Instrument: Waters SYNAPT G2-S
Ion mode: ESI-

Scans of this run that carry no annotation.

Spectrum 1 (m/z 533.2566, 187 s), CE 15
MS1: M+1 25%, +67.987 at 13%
tall [33-100%]: 221.0784, 397.1094
medium [8-33%]: 145.0618, 203.0700, 292.0737, 329.1242, 354.1409, 367.1377, 369.1326, 381.0748, 383.1265, 399.1708, 401.1388, 521.2394

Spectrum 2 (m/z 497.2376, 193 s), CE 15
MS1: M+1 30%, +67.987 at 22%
tall [33-100%]: 321.2062
medium [8-33%]: 322.2098
short [0-8%]: 85.0301, 99.0089, 101.0259, 175.0246, 193.0331, 275.1990, 276.2545, 322.2188, 429.1826, 429.2116, 497.2305, 497.2418

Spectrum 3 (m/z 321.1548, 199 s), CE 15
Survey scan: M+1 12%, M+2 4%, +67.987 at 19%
tall [33-100%]: 321.1591
medium [8-33%]: 111.0270, 113.0223, 121.0311, 137.0943, 149.8945, 189.0486, 212.0780, 235.0734, 243.0642, 256.0232, 293.0815, 303.1482, 308.6655

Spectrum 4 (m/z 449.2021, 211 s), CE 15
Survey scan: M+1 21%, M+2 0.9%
tall [33-100%]: 112.9863, 167.1097, 233.1519, 245.0481, 265.1047, 273.1668, 275.0944, 382.9429, 383.1304, 449.2033
medium [8-33%]: 180.9754, 232.1443, 246.9412, 255.1628

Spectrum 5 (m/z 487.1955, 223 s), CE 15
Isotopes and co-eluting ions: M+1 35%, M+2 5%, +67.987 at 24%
tall [33-100%]: 121.0668, 166.0511, 199.1171, 200.9497, 205.0548, 207.0635, 249.8920, 279.1416, 300.0259, 315.0520, 315.0579, 315.1446, 422.2103, 487.1999

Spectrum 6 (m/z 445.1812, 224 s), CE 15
tall [33-100%]: 71.0142, 113.0239, 184.1025, 189.0542, 189.1068, 208.1404, 209.0801, 218.9731, 236.9492, 247.0944, 248.0967, 265.0546, 272.1343, 401.0549

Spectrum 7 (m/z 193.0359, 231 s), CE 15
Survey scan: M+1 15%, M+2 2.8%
tall [33-100%]: 113.0226, 128.0343, 149.0969, 159.0299

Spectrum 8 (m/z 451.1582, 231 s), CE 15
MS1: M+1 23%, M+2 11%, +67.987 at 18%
tall [33-100%]: 385.1695, 386.1705
medium [8-33%]: 96.9607, 128.0380, 177.0196, 204.9345, 216.0027, 242.0565, 245.9666, 269.1807, 275.0052, 373.8502, 385.8612, 437.3704

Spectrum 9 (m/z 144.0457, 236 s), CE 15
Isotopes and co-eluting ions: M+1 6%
tall [33-100%]: 144.0431

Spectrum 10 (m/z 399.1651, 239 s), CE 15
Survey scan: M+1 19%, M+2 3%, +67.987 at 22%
tall [33-100%]: 198.0233, 288.0150, 288.0198, 399.1609
medium [8-33%]: 85.0282, 96.9585, 103.0546, 151.9218, 181.0268, 191.9098, 195.9151, 198.0173, 199.0406, 270.8652

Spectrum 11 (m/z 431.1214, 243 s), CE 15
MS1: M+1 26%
tall [33-100%]: 159.0332, 164.9334, 175.0760, 255.1577
medium [8-33%]: 117.0711, 149.9101, 160.0788, 176.9875, 193.1203, 199.0619, 204.2029, 219.0327, 274.8810, 360.6867

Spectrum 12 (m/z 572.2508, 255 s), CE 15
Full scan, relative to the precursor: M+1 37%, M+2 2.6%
tall [33-100%]: 572.2503
medium [8-33%]: 96.9605
short [0-8%]: 209.0804, 271.0525, 301.0683, 315.0862, 316.0920, 336.0611, 345.9993, 363.1614, 399.1410, 481.9926, 522.8090, 525.2344

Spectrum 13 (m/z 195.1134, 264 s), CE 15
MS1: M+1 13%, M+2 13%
tall [33-100%]: 180.0296

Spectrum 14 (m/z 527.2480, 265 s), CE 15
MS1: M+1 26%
tall [33-100%]: 319.1903
medium [8-33%]: 320.1944
short [0-8%]: 197.2206, 258.9883, 273.1863, 294.2890, 321.1895, 321.2086, 325.3397, 333.2093, 361.2058, 453.0006, 481.0938, 527.2501

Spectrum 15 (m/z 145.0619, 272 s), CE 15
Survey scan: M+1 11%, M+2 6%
tall [33-100%]: 125.5533

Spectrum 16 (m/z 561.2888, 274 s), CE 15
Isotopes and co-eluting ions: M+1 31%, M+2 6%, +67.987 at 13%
tall [33-100%]: 269.1504
medium [8-33%]: 127.0513, 145.0615, 207.1507, 270.1542, 561.2875
short [0-8%]: 109.0392, 109.0432, 128.0354, 140.1078, 208.1542, 251.1403, 319.1945, 345.1548

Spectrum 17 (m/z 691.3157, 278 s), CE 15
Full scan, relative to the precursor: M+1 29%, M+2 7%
tall [33-100%]: 345.1549
medium [8-33%]: 346.1585
short [0-8%]: 113.0248, 347.1594

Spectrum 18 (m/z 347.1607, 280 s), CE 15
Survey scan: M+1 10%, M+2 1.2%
tall [33-100%]: 75.0086, 113.0242, 118.9020, 150.9149, 153.1271, 157.0139, 186.0559, 279.0172, 285.8338
medium [8-33%]: 85.0282, 114.9219, 146.0246, 303.0494, 330.1218

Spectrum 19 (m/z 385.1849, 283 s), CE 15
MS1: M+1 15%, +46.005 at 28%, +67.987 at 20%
tall [33-100%]: 71.0125, 79.9575, 96.9587, 112.9836, 113.0236, 225.8705
medium [8-33%]: 110.9908, 177.0388, 197.9682, 208.0743, 209.8535, 212.1355, 225.8644, 345.1475

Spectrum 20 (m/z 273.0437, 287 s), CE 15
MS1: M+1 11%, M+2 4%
tall [33-100%]: 135.0446, 163.0407
medium [8-33%]: 164.0420, 178.0632, 178.0678
short [0-8%]: 146.0651, 164.7936, 177.0406, 193.0902, 212.0513, 226.8807, 227.0817, 228.0149, 257.1311

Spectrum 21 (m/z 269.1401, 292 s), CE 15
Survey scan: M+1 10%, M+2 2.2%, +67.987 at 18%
tall [33-100%]: 84.1161, 138.0200, 178.0655, 201.1127, 207.1486, 223.0852
medium [8-33%]: 161.1317

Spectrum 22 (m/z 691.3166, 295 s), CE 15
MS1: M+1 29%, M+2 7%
tall [33-100%]: 345.1551
medium [8-33%]: 346.1587
short [0-8%]: 85.0294, 347.1627, 390.1635, 429.1085

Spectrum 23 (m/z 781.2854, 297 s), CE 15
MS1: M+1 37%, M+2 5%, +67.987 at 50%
tall [33-100%]: 158.0166, 345.1541, 349.1445, 399.0722
medium [8-33%]: 113.0249, 165.8821, 275.0915, 315.0757, 346.1640, 351.0488, 387.6884, 398.2233, 665.9843, 680.7177

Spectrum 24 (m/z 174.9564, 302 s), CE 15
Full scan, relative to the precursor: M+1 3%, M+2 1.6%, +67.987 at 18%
tall [33-100%]: 74.0115, 97.7423, 101.6669, 124.8869

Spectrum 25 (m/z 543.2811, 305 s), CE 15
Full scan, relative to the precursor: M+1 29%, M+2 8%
tall [33-100%]: 543.2800
short [0-8%]: 174.9560, 175.0254, 227.8893, 229.8870, 250.0013, 284.1287, 289.2206, 315.1212, 454.3989, 459.0948, 463.1168, 477.1049, 477.2119

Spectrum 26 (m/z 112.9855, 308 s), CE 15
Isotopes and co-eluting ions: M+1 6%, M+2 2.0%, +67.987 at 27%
tall [33-100%]: 62.6817

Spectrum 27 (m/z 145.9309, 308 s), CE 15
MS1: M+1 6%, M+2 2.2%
tall [33-100%]: 68.4538, 123.0453, 131.8968

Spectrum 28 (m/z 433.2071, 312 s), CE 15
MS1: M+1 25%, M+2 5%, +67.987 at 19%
tall [33-100%]: 257.1750, 262.9651, 347.1772
medium [8-33%]: 105.0326, 145.9310, 155.0658, 199.0747, 207.8544, 225.8978, 241.0049, 242.0564, 281.7927, 335.0482, 416.2152

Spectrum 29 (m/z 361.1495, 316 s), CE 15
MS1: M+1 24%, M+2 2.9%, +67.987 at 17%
tall [33-100%]: 71.0488, 102.9490, 106.9793, 148.0509, 154.0511, 156.0679, 185.1147, 256.0645, 281.0635, 288.0955, 288.9095, 291.8815, 345.8276
medium [8-33%]: 157.0130

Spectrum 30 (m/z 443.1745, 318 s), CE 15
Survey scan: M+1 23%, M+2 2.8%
tall [33-100%]: 443.1745
medium [8-33%]: 96.9609, 174.9566, 271.1923
short [0-8%]: 125.0610, 155.0396, 156.0458, 169.1621, 179.1478, 206.1161, 261.8885, 262.8835, 282.9645, 297.2865
